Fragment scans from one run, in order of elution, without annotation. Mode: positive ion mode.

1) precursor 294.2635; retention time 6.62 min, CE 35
(275.9461 5%)
(249.0147 100%)

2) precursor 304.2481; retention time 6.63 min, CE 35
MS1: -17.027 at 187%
(287.1303 30%)
(286.3415 65%)
(274.1373 5%)
(263.8236 14%)
(262.8856 100%)
(258.9680 21%)
(258.1460 6%)
(225.9370 5%)
(218.8876 6%)
(177.2037 6%)

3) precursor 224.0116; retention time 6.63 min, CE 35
(208.0631 9%)
(207.0316 38%)
(206.1003 9%)
(200.9146 7%)
(182.9169 100%)

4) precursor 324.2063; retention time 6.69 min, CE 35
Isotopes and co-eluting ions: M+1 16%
(268.1569 100%)

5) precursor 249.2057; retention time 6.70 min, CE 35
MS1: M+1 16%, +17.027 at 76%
(230.9996 13%)
(203.0045 4%)
(174.9836 7%)
(173.0130 100%)
(116.9555 11%)
(114.9551 38%)
(100.9437 8%)

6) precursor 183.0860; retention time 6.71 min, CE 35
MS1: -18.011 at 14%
(164.9545 20%)
(146.9903 12%)
(141.9672 100%)

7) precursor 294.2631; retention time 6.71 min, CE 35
(275.9569 4%)
(249.0370 100%)

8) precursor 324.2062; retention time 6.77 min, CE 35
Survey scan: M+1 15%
(268.1550 100%)

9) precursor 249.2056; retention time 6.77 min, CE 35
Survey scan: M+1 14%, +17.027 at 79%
(231.0412 15%)
(174.8254 7%)
(173.1167 100%)
(116.9593 13%)
(114.9097 30%)
(100.8785 6%)

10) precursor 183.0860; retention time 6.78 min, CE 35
(164.9693 22%)
(147.0544 14%)
(141.8477 100%)

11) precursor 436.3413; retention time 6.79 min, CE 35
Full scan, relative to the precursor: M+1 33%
(418.8620 7%)
(416.4423 5%)
(395.8936 7%)
(392.1602 100%)
(390.9354 11%)
(280.1225 6%)
(261.8805 7%)

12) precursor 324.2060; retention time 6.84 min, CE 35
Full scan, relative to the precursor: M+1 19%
(268.1696 100%)

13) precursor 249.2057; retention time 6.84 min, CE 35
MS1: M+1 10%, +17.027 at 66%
(231.1366 14%)
(174.9655 8%)
(173.0027 100%)
(116.9296 10%)
(100.9604 4%)

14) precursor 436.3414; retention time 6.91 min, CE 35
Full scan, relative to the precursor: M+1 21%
(391.1619 100%)
(390.4712 14%)

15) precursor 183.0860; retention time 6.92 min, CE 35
(164.9822 23%)
(146.9780 12%)
(141.8634 100%)

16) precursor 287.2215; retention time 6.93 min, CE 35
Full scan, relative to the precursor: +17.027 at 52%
(269.0760 100%)
(242.2455 8%)
(241.1555 7%)
(227.0758 13%)
(225.0631 25%)
(215.1873 11%)
(213.2056 8%)
(203.0319 95%)
(174.9642 21%)
(161.1147 10%)

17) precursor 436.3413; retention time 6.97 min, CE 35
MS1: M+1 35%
(391.1469 100%)
(390.3924 11%)

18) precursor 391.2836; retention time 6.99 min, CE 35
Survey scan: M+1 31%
(350.9653 12%)
(347.4199 6%)
(280.0636 29%)
(279.0020 27%)
(260.7193 8%)
(168.0358 11%)
(166.9583 21%)
(150.0345 45%)
(148.9168 100%)

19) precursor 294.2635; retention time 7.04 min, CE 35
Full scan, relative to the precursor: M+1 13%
(275.9726 5%)
(249.0107 100%)

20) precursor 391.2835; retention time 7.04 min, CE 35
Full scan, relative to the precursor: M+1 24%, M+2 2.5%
(373.9970 9%)
(347.0666 7%)
(332.8800 4%)
(302.9065 5%)
(280.0162 16%)
(279.2163 8%)
(168.0461 7%)
(167.0145 27%)
(149.9476 52%)
(148.9802 100%)

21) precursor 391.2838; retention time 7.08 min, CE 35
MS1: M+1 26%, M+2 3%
(373.9416 7%)
(350.9237 11%)
(279.8039 22%)
(278.9636 19%)
(261.1077 7%)
(260.1081 7%)
(167.9326 13%)
(167.0048 22%)
(149.9637 58%)
(148.9927 100%)

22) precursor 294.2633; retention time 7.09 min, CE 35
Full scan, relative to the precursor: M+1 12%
(275.9858 5%)
(252.9179 5%)
(249.0412 100%)

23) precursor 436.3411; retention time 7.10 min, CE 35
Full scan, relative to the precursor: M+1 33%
(419.9901 4%)
(392.0345 100%)
(390.9397 24%)

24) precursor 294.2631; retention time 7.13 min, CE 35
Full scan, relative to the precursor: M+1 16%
(248.9749 100%)

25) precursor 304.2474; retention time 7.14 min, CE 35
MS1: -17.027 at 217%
(286.9227 63%)
(286.1549 96%)
(280.7232 10%)
(272.0173 8%)
(263.9607 25%)
(262.8225 100%)
(261.9946 12%)
(258.0414 8%)
(202.9891 11%)
(123.0173 6%)

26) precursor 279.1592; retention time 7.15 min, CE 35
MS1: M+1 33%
(261.1027 29%)
(243.2545 9%)
(237.9319 10%)
(237.2693 5%)
(232.8451 8%)
(223.0453 6%)
(204.8349 100%)
(166.9636 14%)
(148.9116 19%)
(123.0479 4%)

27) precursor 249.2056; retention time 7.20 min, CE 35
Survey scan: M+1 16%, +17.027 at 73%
(231.0078 13%)
(174.9642 7%)
(172.9845 100%)
(116.9510 11%)
(114.8624 35%)
(101.0152 6%)

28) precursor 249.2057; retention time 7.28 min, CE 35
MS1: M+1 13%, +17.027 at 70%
(231.0243 16%)
(175.0617 8%)
(173.0786 100%)
(116.9816 17%)
(100.9546 7%)

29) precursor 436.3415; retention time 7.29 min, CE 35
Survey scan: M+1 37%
(419.2447 17%)
(395.8670 9%)
(395.2151 7%)
(392.1967 100%)
(390.7834 21%)
(371.0415 5%)
(148.8882 7%)

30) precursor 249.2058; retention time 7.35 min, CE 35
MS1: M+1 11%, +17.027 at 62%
(231.0135 14%)
(202.9898 4%)
(174.8862 10%)
(173.1126 100%)
(116.9276 12%)
(114.9205 39%)
(100.9041 6%)

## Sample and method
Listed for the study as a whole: Petroselinum crispum, blank sample
MS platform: LTQ-FT (Thermo Fisher Scientific)
This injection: tissue: shoot; organism: Petroselinum crispum; treatment: greenhouse grown, 34S labeled
Title: LC-MS analysis of parsley
